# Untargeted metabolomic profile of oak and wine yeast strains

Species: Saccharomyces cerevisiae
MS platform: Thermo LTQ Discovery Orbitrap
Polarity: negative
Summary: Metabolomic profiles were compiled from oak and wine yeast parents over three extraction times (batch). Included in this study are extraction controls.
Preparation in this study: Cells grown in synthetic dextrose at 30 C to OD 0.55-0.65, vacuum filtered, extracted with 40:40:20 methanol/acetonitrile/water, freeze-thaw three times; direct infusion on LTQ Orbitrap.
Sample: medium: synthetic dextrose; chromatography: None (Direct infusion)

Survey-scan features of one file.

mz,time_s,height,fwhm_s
72.908,36,6.4e4,8
164.048,36,6.1e4,8
72.918,36,5.4e4,7
72.923,36,4.3e4,9
656.223,37,3.7e5,6
656.376,37,3.0e5,4
656.680,37,1.3e5,4
164.082,37,1.1e5,2
72.914,37,6.2e4,10
164.126,37,5.8e4,2
131.083,37,3.4e4,3
655.824,37,3.6e5,3
655.602,37,2.7e5,4
163.944,37,1.1e5,5
655.847,38,5.3e5,4
655.450,38,1.1e5,4
164.035,38,6.5e4,7
81.646,38,2.8e4,3
655.960,38,4.4e5,4
655.927,38,3.6e5,3
326.588,38,1.9e5,5
655.887,39,4.2e5,5
656.075,39,2.2e5,3
164.014,39,8.9e4,4
163.937,39,8.6e4,4
72.865,39,6.9e4,4
655.536,39,2.1e5,5
119.108,39,3.3e4,2
163.956,40,1.1e5,6
326.571,40,1.1e5,6
164.064,40,6.0e4,2
164.116,40,5.4e4,4
72.904,40,5.3e4,2
72.921,40,4.4e4,4
163.963,41,5.8e4,3
99.043,41,3.3e4,14
221.121,41,2.0e4,4
655.641,41,3.8e5,3
679.541,41,5.8e4,3
654.855,42,8.3e4,2
163.867,42,4.5e4,3
655.609,42,3.7e5,3
655.483,42,2.8e5,3
655.125,42,5.4e4,5
103.040,43,1.0e6,29
656.397,43,1.2e5,4
655.292,44,2.6e5,4
